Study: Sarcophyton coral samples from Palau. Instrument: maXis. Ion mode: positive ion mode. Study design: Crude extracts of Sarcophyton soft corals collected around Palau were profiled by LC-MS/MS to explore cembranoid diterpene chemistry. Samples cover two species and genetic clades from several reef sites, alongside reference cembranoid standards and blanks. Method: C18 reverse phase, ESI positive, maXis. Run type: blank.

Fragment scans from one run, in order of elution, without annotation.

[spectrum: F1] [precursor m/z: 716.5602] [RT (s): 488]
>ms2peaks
MZ 83.0515 INT 26
MZ 107.0542 INT 38
MZ 111.0879 INT 30
MZ 121.0728 INT 50
MZ 135.0905 INT 32
MZ 145.0737 INT 24
MZ 149.1095 INT 36
MZ 154.9873 INT 35
MZ 181.0599 INT 32
MZ 184.0518 INT 1000
MZ 185.0564 INT 36
MZ 233.2123 INT 70
MZ 251.2183 INT 78
MZ 294.2682 INT 32
MZ 294.2994 INT 58
MZ 307.2876 INT 76
MZ 308.2925 INT 27
MZ 313.2613 INT 26
MZ 321.3062 INT 35
MZ 322.3013 INT 28
MZ 325.2626 INT 840
MZ 326.2656 INT 227
MZ 392.2852 INT 149
MZ 428.3665 INT 42
MZ 575.5405 INT 86
MZ 576.5418 INT 25
MZ 577.5576 INT 30
MZ 714.5709 INT 26

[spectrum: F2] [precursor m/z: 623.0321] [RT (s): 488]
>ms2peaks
MZ 287.9339 INT 38
MZ 289.9311 INT 55
MZ 290.9149 INT 43
MZ 331.9447 INT 78
MZ 349.9570 INT 40
MZ 351.9521 INT 81
MZ 353.9462 INT 43
MZ 393.9639 INT 180
MZ 413.9695 INT 121
MZ 415.9650 INT 109
MZ 455.9838 INT 181
MZ 457.9769 INT 58
MZ 475.9894 INT 182
MZ 477.9863 INT 320
MZ 540.0050 INT 863
MZ 541.0068 INT 106
MZ 558.0148 INT 241
MZ 559.0194 INT 38
MZ 623.0327 INT 1000

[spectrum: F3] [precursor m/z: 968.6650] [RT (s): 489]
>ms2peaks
MZ 104.0765 INT 84
MZ 132.0760 INT 47
MZ 184.0547 INT 13
MZ 283.0104 INT 12
MZ 314.0887 INT 118
MZ 315.0957 INT 16
MZ 486.2877 INT 13
MZ 539.2899 INT 12
MZ 544.3640 INT 597
MZ 545.3665 INT 185
MZ 546.3623 INT 25
MZ 562.3731 INT 142
MZ 563.3783 INT 62
MZ 564.3785 INT 36
MZ 667.6061 INT 13
MZ 688.2871 INT 16
MZ 788.4399 INT 13
MZ 841.5138 INT 13
MZ 900.6109 INT 13
MZ 926.6058 INT 16
MZ 966.6078 INT 16
MZ 968.6671 INT 1000

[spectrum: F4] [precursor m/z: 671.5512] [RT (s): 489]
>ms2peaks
MZ 81.0340 INT 42
MZ 109.0716 INT 58
MZ 119.0551 INT 45
MZ 147.9871 INT 61
MZ 163.1254 INT 56
MZ 184.8675 INT 51
MZ 262.2385 INT 601
MZ 263.2434 INT 124
MZ 264.2578 INT 41
MZ 308.2826 INT 244
MZ 339.1850 INT 107
MZ 341.1982 INT 40
MZ 355.1751 INT 70
MZ 355.2149 INT 56
MZ 357.1967 INT 41
MZ 362.3405 INT 52
MZ 528.5141 INT 871
MZ 529.5162 INT 428
MZ 530.5310 INT 89
MZ 544.4971 INT 48
MZ 546.5240 INT 1000
MZ 547.5248 INT 464
MZ 548.5380 INT 225
MZ 562.5107 INT 41
MZ 563.5138 INT 62
MZ 654.5352 INT 39
MZ 668.5214 INT 85
MZ 669.5367 INT 91

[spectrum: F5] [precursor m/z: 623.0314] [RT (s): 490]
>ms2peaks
MZ 269.9231 INT 41
MZ 289.9313 INT 52
MZ 290.9150 INT 49
MZ 331.9450 INT 115
MZ 333.9380 INT 42
MZ 351.9521 INT 70
MZ 353.9449 INT 41
MZ 393.9624 INT 185
MZ 413.9702 INT 126
MZ 415.9662 INT 107
MZ 455.9831 INT 159
MZ 457.9768 INT 51
MZ 475.9888 INT 205
MZ 477.9854 INT 310
MZ 540.0043 INT 877
MZ 541.0089 INT 91
MZ 558.0161 INT 277
MZ 623.0322 INT 1000

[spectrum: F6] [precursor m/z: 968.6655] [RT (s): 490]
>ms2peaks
MZ 104.0760 INT 124
MZ 132.0742 INT 84
MZ 184.0516 INT 31
MZ 314.0882 INT 98
MZ 315.0928 INT 26
MZ 371.2100 INT 16
MZ 387.2964 INT 17
MZ 544.3618 INT 742
MZ 545.3671 INT 228
MZ 546.3662 INT 49
MZ 562.3730 INT 257
MZ 563.3770 INT 91
MZ 624.3351 INT 19
MZ 775.5461 INT 15
MZ 790.5878 INT 20
MZ 966.7336 INT 15
MZ 968.6643 INT 1000

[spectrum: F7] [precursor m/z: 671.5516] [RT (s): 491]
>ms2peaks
MZ 81.0346 INT 32
MZ 95.0556 INT 37
MZ 121.0690 INT 32
MZ 147.9857 INT 55
MZ 235.1158 INT 35
MZ 245.2177 INT 38
MZ 250.2385 INT 49
MZ 262.2383 INT 628
MZ 263.2394 INT 135
MZ 264.2550 INT 66
MZ 284.2799 INT 47
MZ 308.2831 INT 201
MZ 309.2870 INT 55
MZ 339.1827 INT 33
MZ 355.1745 INT 36
MZ 355.2160 INT 46
MZ 528.5123 INT 861
MZ 529.5159 INT 291
MZ 530.5233 INT 87
MZ 546.5219 INT 1000
MZ 547.5270 INT 506
MZ 548.5312 INT 182
MZ 549.5443 INT 28
MZ 562.5198 INT 49
MZ 563.5148 INT 33
MZ 653.5338 INT 42
MZ 668.5298 INT 54
MZ 669.5352 INT 51

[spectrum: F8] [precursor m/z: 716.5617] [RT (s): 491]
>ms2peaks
MZ 81.0353 INT 34
MZ 97.0703 INT 56
MZ 111.0506 INT 21
MZ 121.0704 INT 35
MZ 124.9705 INT 54
MZ 135.0893 INT 76
MZ 149.1109 INT 20
MZ 184.0523 INT 1000
MZ 185.0545 INT 55
MZ 233.2056 INT 24
MZ 251.2218 INT 47
MZ 294.2705 INT 22
MZ 294.3028 INT 46
MZ 307.2869 INT 142
MZ 325.2635 INT 784
MZ 326.2652 INT 144
MZ 392.2848 INT 137
MZ 428.3681 INT 27
MZ 575.5390 INT 35
MZ 576.5422 INT 21
MZ 716.5683 INT 27

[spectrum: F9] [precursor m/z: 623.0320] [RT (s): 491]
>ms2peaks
MZ 269.9238 INT 55
MZ 289.9312 INT 75
MZ 290.9138 INT 43
MZ 291.9259 INT 45
MZ 329.9468 INT 39
MZ 331.9436 INT 114
MZ 351.9520 INT 89
MZ 353.9476 INT 52
MZ 373.9548 INT 45
MZ 393.9635 INT 177
MZ 413.9708 INT 127
MZ 415.9665 INT 132
MZ 455.9822 INT 177
MZ 457.9801 INT 50
MZ 475.9884 INT 225
MZ 477.9854 INT 330
MZ 478.9902 INT 39
MZ 540.0042 INT 948
MZ 541.0024 INT 92
MZ 558.0144 INT 298
MZ 559.0160 INT 38
MZ 623.0328 INT 1000

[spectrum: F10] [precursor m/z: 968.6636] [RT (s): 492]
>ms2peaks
MZ 104.0762 INT 63
MZ 105.0829 INT 13
MZ 132.0743 INT 51
MZ 184.0528 INT 19
MZ 314.0879 INT 80
MZ 315.0972 INT 24
MZ 329.9462 INT 21
MZ 451.2614 INT 15
MZ 544.3611 INT 669
MZ 545.3671 INT 165
MZ 546.3646 INT 46
MZ 562.3724 INT 195
MZ 563.3807 INT 62
MZ 587.5406 INT 18
MZ 688.3075 INT 31
MZ 965.6209 INT 17
MZ 968.6653 INT 1000

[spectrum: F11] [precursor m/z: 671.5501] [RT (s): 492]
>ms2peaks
MZ 79.0180 INT 31
MZ 109.0709 INT 54
MZ 119.0558 INT 33
MZ 126.0038 INT 30
MZ 133.0723 INT 40
MZ 245.2143 INT 54
MZ 262.2388 INT 700
MZ 263.2418 INT 124
MZ 264.2518 INT 73
MZ 284.2836 INT 49
MZ 308.2868 INT 202
MZ 309.2833 INT 37
MZ 353.2622 INT 30
MZ 355.2167 INT 29
MZ 362.3338 INT 73
MZ 528.5117 INT 799
MZ 529.5118 INT 351
MZ 530.5233 INT 117
MZ 543.4954 INT 33
MZ 546.5213 INT 1000
MZ 547.5257 INT 462
MZ 548.5296 INT 113
MZ 550.5485 INT 30
MZ 562.5176 INT 37
MZ 653.5517 INT 58
MZ 668.5814 INT 35
MZ 669.3382 INT 29
MZ 669.5388 INT 37

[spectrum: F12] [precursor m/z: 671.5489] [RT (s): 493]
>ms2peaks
MZ 126.0024 INT 34
MZ 147.0897 INT 31
MZ 147.9919 INT 31
MZ 184.0588 INT 30
MZ 245.2098 INT 41
MZ 262.2383 INT 560
MZ 263.2400 INT 94
MZ 264.2549 INT 30
MZ 265.2567 INT 32
MZ 280.2453 INT 31
MZ 284.2796 INT 33
MZ 308.2827 INT 204
MZ 309.2860 INT 60
MZ 339.1866 INT 37
MZ 353.2612 INT 31
MZ 355.1739 INT 82
MZ 355.2194 INT 39
MZ 362.3287 INT 47
MZ 528.5104 INT 835
MZ 529.5167 INT 324
MZ 530.5168 INT 128
MZ 546.5212 INT 1000
MZ 547.5252 INT 333
MZ 548.5293 INT 174
MZ 562.5223 INT 30
MZ 653.5386 INT 44
MZ 668.5274 INT 43
MZ 669.5278 INT 36

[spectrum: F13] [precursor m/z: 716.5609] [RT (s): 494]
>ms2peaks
MZ 83.0508 INT 25
MZ 95.0532 INT 37
MZ 97.0704 INT 26
MZ 107.0558 INT 34
MZ 121.0740 INT 21
MZ 135.0907 INT 26
MZ 149.1070 INT 42
MZ 184.0521 INT 1000
MZ 185.0535 INT 75
MZ 200.9314 INT 23
MZ 233.2073 INT 69
MZ 251.2217 INT 55
MZ 294.3042 INT 41
MZ 307.2900 INT 84
MZ 321.3022 INT 30
MZ 325.2627 INT 707
MZ 326.2665 INT 240
MZ 327.2683 INT 30
MZ 392.2859 INT 136
MZ 393.2888 INT 33
MZ 575.5484 INT 36
MZ 576.5433 INT 21
MZ 577.5487 INT 33

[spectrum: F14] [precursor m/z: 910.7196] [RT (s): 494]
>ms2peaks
MZ 85.0673 INT 28
MZ 86.0620 INT 36
MZ 104.0759 INT 96
MZ 132.0750 INT 53
MZ 184.0514 INT 22
MZ 207.9805 INT 60
MZ 209.0993 INT 16
MZ 282.9618 INT 43
MZ 283.0048 INT 19
MZ 368.0364 INT 21
MZ 390.0233 INT 31
MZ 445.2618 INT 34
MZ 446.2647 INT 22
MZ 473.2986 INT 29
MZ 474.3029 INT 22
MZ 504.3396 INT 19
MZ 510.3909 INT 19
MZ 548.5375 INT 53
MZ 553.2546 INT 18
MZ 587.5481 INT 27
MZ 667.5964 INT 16
MZ 851.5594 INT 181
MZ 852.5678 INT 120
MZ 853.5526 INT 31
MZ 892.6532 INT 17
MZ 908.6170 INT 20
MZ 908.8196 INT 21
MZ 910.7181 INT 1000

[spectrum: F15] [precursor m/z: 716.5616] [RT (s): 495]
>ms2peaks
MZ 86.0632 INT 22
MZ 97.0692 INT 39
MZ 109.0704 INT 40
MZ 135.0922 INT 49
MZ 149.1083 INT 34
MZ 154.9848 INT 23
MZ 184.0523 INT 1000
MZ 185.0560 INT 22
MZ 233.2075 INT 49
MZ 251.2195 INT 78
MZ 294.2665 INT 45
MZ 294.3038 INT 53
MZ 307.2906 INT 57
MZ 308.2949 INT 23
MZ 321.3040 INT 35
MZ 325.2633 INT 782
MZ 326.2659 INT 145
MZ 339.2759 INT 21
MZ 392.2837 INT 83
MZ 575.5391 INT 64
MZ 576.5457 INT 54
MZ 589.5574 INT 26

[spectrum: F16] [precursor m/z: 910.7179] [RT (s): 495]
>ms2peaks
MZ 104.0760 INT 177
MZ 109.0715 INT 18
MZ 132.0728 INT 53
MZ 184.0522 INT 43
MZ 324.9935 INT 22
MZ 339.1985 INT 22
MZ 361.2681 INT 17
MZ 368.0361 INT 17
MZ 445.2651 INT 24
MZ 473.2973 INT 27
MZ 530.5270 INT 27
MZ 535.2485 INT 21
MZ 546.5186 INT 16
MZ 548.5435 INT 21
MZ 566.2827 INT 16
MZ 655.5775 INT 16
MZ 725.5629 INT 18
MZ 769.5873 INT 16
MZ 851.5566 INT 193
MZ 852.5640 INT 107
MZ 853.5685 INT 29
MZ 892.6494 INT 26
MZ 893.6182 INT 17
MZ 907.6346 INT 20
MZ 907.7663 INT 16
MZ 908.7098 INT 40
MZ 908.7834 INT 19
MZ 910.7176 INT 1000

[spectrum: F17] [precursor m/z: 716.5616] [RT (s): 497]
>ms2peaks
MZ 86.0629 INT 48
MZ 95.0519 INT 24
MZ 97.0684 INT 53
MZ 109.0696 INT 46
MZ 111.0871 INT 42
MZ 123.0887 INT 24
MZ 135.0887 INT 30
MZ 154.9848 INT 25
MZ 184.0519 INT 1000
MZ 185.0535 INT 37
MZ 233.2080 INT 54
MZ 251.2218 INT 116
MZ 252.2283 INT 32
MZ 294.2692 INT 36
MZ 294.3013 INT 46
MZ 307.2917 INT 84
MZ 308.2889 INT 26
MZ 312.3144 INT 29
MZ 321.3073 INT 21
MZ 325.2629 INT 786
MZ 326.2672 INT 120
MZ 327.2696 INT 31
MZ 392.2829 INT 173
MZ 393.2851 INT 60
MZ 428.3700 INT 35
MZ 466.3211 INT 31
MZ 575.5405 INT 44
MZ 576.5405 INT 36

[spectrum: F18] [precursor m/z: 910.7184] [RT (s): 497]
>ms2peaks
MZ 104.0758 INT 177
MZ 119.0545 INT 19
MZ 132.0749 INT 45
MZ 135.0944 INT 22
MZ 184.0518 INT 52
MZ 207.9813 INT 45
MZ 282.9618 INT 26
MZ 390.0201 INT 29
MZ 445.2552 INT 51
MZ 473.3001 INT 35
MZ 492.3818 INT 20
MZ 510.3951 INT 24
MZ 546.5247 INT 18
MZ 548.5377 INT 34
MZ 633.3234 INT 19
MZ 655.5735 INT 19
MZ 686.6298 INT 20
MZ 796.6315 INT 20
MZ 839.5037 INT 25
MZ 851.5558 INT 207
MZ 852.5616 INT 97
MZ 853.5563 INT 22
MZ 892.6118 INT 22
MZ 893.6032 INT 18
MZ 907.5663 INT 19
MZ 908.5923 INT 30
MZ 908.6988 INT 18
MZ 910.7177 INT 1000

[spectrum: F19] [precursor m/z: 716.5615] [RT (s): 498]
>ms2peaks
MZ 135.0905 INT 34
MZ 155.0822 INT 21
MZ 184.0518 INT 1000
MZ 185.0560 INT 52
MZ 233.2097 INT 41
MZ 251.2235 INT 59
MZ 294.3059 INT 34
MZ 307.2897 INT 66
MZ 321.3060 INT 28
MZ 325.2623 INT 548
MZ 326.2669 INT 189
MZ 355.1856 INT 23
MZ 392.2823 INT 60
MZ 393.2896 INT 42
MZ 575.5362 INT 47
MZ 716.5656 INT 29

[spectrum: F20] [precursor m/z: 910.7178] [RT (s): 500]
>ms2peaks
MZ 104.0760 INT 151
MZ 120.9372 INT 24
MZ 132.0753 INT 56
MZ 184.0540 INT 68
MZ 207.9786 INT 33
MZ 282.9610 INT 39
MZ 361.2666 INT 42
MZ 390.0240 INT 34
MZ 445.2644 INT 25
MZ 474.2984 INT 21
MZ 530.5267 INT 22
MZ 531.5303 INT 26
MZ 546.5229 INT 24
MZ 548.5338 INT 29
MZ 593.4893 INT 33
MZ 667.6130 INT 29
MZ 685.6216 INT 28
MZ 723.5821 INT 30
MZ 727.5781 INT 27
MZ 851.5638 INT 234
MZ 852.5709 INT 110
MZ 853.5583 INT 24
MZ 892.6133 INT 33
MZ 893.6049 INT 24
MZ 908.6175 INT 29
MZ 908.7104 INT 28
MZ 908.7733 INT 26
MZ 910.7189 INT 1000

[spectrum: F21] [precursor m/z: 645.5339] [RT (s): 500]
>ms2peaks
MZ 121.0726 INT 44
MZ 126.0058 INT 53
MZ 135.0882 INT 45
MZ 137.1085 INT 53
MZ 247.2296 INT 39
MZ 256.2488 INT 74
MZ 262.2367 INT 387
MZ 263.2426 INT 90
MZ 264.2520 INT 520
MZ 265.2562 INT 103
MZ 280.2480 INT 337
MZ 281.2540 INT 41
MZ 500.4783 INT 636
MZ 501.4794 INT 298
MZ 502.4945 INT 620
MZ 503.4995 INT 220
MZ 504.5102 INT 40
MZ 518.4895 INT 611
MZ 519.4959 INT 184
MZ 520.5054 INT 637
MZ 521.5106 INT 227
MZ 522.5211 INT 1000
MZ 523.5246 INT 261
MZ 524.5236 INT 42
MZ 625.5084 INT 48
MZ 627.5269 INT 46
MZ 642.5380 INT 50
MZ 643.4952 INT 37

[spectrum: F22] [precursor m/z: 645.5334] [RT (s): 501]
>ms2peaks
MZ 121.0736 INT 51
MZ 126.0048 INT 47
MZ 250.2371 INT 36
MZ 256.2493 INT 53
MZ 262.2390 INT 393
MZ 263.2416 INT 94
MZ 264.2530 INT 452
MZ 265.2601 INT 100
MZ 266.2648 INT 39
MZ 280.2515 INT 312
MZ 281.2561 INT 124
MZ 325.2039 INT 35
MZ 327.2151 INT 33
MZ 334.2963 INT 34
MZ 339.1819 INT 37
MZ 500.4773 INT 618
MZ 501.4843 INT 215
MZ 502.4946 INT 702
MZ 503.4958 INT 246
MZ 504.5070 INT 48
MZ 518.4916 INT 722
MZ 519.4951 INT 199
MZ 520.5057 INT 586
MZ 521.5086 INT 308
MZ 522.5225 INT 1000
MZ 523.5260 INT 412
MZ 524.5261 INT 65
MZ 627.5226 INT 34

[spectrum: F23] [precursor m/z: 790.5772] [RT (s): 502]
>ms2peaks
MZ 71.0474 INT 29
MZ 86.0634 INT 38
MZ 97.0688 INT 78
MZ 128.1174 INT 73
MZ 146.9569 INT 239
MZ 164.9675 INT 31
MZ 184.0521 INT 1000
MZ 255.1958 INT 28
MZ 313.2754 INT 32
MZ 321.3049 INT 44
MZ 339.1786 INT 27
MZ 427.1519 INT 27
MZ 437.1921 INT 26
MZ 521.3480 INT 25
MZ 551.4963 INT 28
MZ 585.5283 INT 64
MZ 586.5244 INT 28
MZ 594.5251 INT 36
MZ 596.5314 INT 30
MZ 607.5120 INT 94
MZ 608.5129 INT 51
MZ 731.5015 INT 432
MZ 732.5078 INT 208
MZ 733.5154 INT 119
MZ 745.5211 INT 36
MZ 788.5583 INT 35
MZ 788.6935 INT 68
MZ 790.5818 INT 302

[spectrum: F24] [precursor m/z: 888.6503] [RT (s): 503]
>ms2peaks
MZ 104.0761 INT 433
MZ 105.0790 INT 47
MZ 124.9711 INT 24
MZ 184.0529 INT 274
MZ 185.0553 INT 32
MZ 207.9790 INT 33
MZ 305.9699 INT 23
MZ 368.0427 INT 21
MZ 405.2675 INT 20
MZ 464.3484 INT 43
MZ 482.3560 INT 314
MZ 483.3580 INT 79
MZ 492.3780 INT 24
MZ 510.3883 INT 303
MZ 511.3884 INT 76
MZ 520.5182 INT 23
MZ 521.5085 INT 25
MZ 544.3081 INT 43
MZ 572.3509 INT 30
MZ 591.2531 INT 19
MZ 683.6028 INT 52
MZ 701.6101 INT 123
MZ 702.6114 INT 44
MZ 870.6497 INT 57
MZ 871.6320 INT 49
MZ 872.6454 INT 30
MZ 886.6235 INT 57
MZ 888.6492 INT 1000

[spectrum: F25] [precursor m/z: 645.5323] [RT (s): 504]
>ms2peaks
MZ 93.0385 INT 37
MZ 94.0317 INT 31
MZ 95.0533 INT 38
MZ 109.0674 INT 36
MZ 126.0046 INT 85
MZ 135.0907 INT 27
MZ 184.8671 INT 40
MZ 245.2093 INT 33
MZ 256.2469 INT 58
MZ 262.2383 INT 482
MZ 263.2389 INT 70
MZ 264.2542 INT 483
MZ 265.2565 INT 67
MZ 280.2499 INT 284
MZ 281.2530 INT 38
MZ 282.2647 INT 40
MZ 500.4798 INT 550
MZ 501.4844 INT 224
MZ 502.4937 INT 576
MZ 503.5006 INT 188
MZ 504.4951 INT 52
MZ 518.4905 INT 604
MZ 519.4948 INT 215
MZ 520.5056 INT 681
MZ 521.5151 INT 221
MZ 522.5203 INT 1000
MZ 523.5234 INT 282
MZ 524.5339 INT 66

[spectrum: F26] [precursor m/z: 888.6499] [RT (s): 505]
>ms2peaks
MZ 85.0666 INT 20
MZ 86.0627 INT 23
MZ 104.0761 INT 455
MZ 105.0798 INT 35
MZ 184.0520 INT 286
MZ 185.0540 INT 36
MZ 207.9787 INT 42
MZ 305.9702 INT 48
MZ 309.2991 INT 21
MZ 464.3479 INT 40
MZ 482.3571 INT 294
MZ 483.3590 INT 80
MZ 492.3719 INT 35
MZ 510.3881 INT 246
MZ 511.3914 INT 88
MZ 512.3950 INT 33
MZ 518.4870 INT 27
MZ 520.5005 INT 44
MZ 544.3140 INT 47
MZ 572.3407 INT 35
MZ 683.5922 INT 39
MZ 701.6110 INT 98
MZ 702.6088 INT 57
MZ 703.6042 INT 21
MZ 870.6387 INT 75
MZ 871.6501 INT 31
MZ 886.6178 INT 36
MZ 888.6503 INT 1000

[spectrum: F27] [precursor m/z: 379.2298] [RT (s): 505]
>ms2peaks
MZ 184.8678 INT 24
MZ 225.0618 INT 26
MZ 238.0564 INT 23
MZ 239.0633 INT 24
MZ 251.0658 INT 1000
MZ 252.0695 INT 156
MZ 253.0753 INT 37
MZ 265.0966 INT 20
MZ 291.1362 INT 37
MZ 308.1403 INT 573
MZ 309.1447 INT 126
MZ 379.2294 INT 76

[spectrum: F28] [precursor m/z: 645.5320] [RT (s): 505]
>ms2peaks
MZ 83.0494 INT 73
MZ 126.0070 INT 50
MZ 246.2101 INT 40
MZ 256.2487 INT 56
MZ 262.2385 INT 533
MZ 263.2394 INT 57
MZ 264.2534 INT 676
MZ 265.2580 INT 131
MZ 280.2488 INT 396
MZ 281.2478 INT 47
MZ 339.1870 INT 52
MZ 355.1850 INT 42
MZ 500.4778 INT 795
MZ 501.4841 INT 270
MZ 502.4927 INT 603
MZ 503.4980 INT 297
MZ 504.5097 INT 113
MZ 518.4900 INT 753
MZ 519.4960 INT 363
MZ 520.5059 INT 948
MZ 521.5103 INT 246
MZ 522.5204 INT 1000
MZ 523.5270 INT 362
MZ 625.5089 INT 53
MZ 627.5186 INT 74
MZ 642.4279 INT 132
MZ 642.9220 INT 166
MZ 643.4224 INT 51

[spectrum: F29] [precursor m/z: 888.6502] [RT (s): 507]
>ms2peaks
MZ 104.0761 INT 557
MZ 105.0804 INT 55
MZ 184.0526 INT 339
MZ 207.9784 INT 30
MZ 305.9679 INT 25
MZ 375.2786 INT 28
MZ 464.3416 INT 29
MZ 465.3537 INT 20
MZ 482.3569 INT 340
MZ 483.3610 INT 83
MZ 484.3614 INT 25
MZ 492.3775 INT 30
MZ 510.3899 INT 282
MZ 511.3932 INT 89
MZ 520.5146 INT 39
MZ 522.5170 INT 26
MZ 544.3163 INT 54
MZ 572.3503 INT 43
MZ 683.5946 INT 39
MZ 684.5945 INT 31
MZ 701.6085 INT 85
MZ 702.6118 INT 65
MZ 703.6098 INT 26
MZ 870.6416 INT 99
MZ 871.6373 INT 71
MZ 885.7006 INT 49
MZ 886.6186 INT 42
MZ 888.6497 INT 1000

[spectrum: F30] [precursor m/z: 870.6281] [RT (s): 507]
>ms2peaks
MZ 99.0852 INT 87
MZ 155.1552 INT 85
MZ 179.1238 INT 111
MZ 184.0511 INT 752
MZ 207.9788 INT 459
MZ 317.2350 INT 79
MZ 338.3292 INT 247
MZ 339.3276 INT 79
MZ 359.2853 INT 87
MZ 389.2909 INT 132
MZ 415.3166 INT 92
MZ 417.3432 INT 84
MZ 433.3290 INT 89
MZ 667.5988 INT 192
MZ 683.5917 INT 80
MZ 684.5951 INT 114
MZ 685.6144 INT 1000
MZ 686.6199 INT 422
MZ 687.6187 INT 118
MZ 689.5939 INT 119
MZ 690.5825 INT 87
MZ 787.5735 INT 116
MZ 813.5735 INT 104
MZ 849.6870 INT 81
MZ 867.6880 INT 81
MZ 868.6151 INT 111
MZ 868.7042 INT 84
MZ 870.6270 INT 159
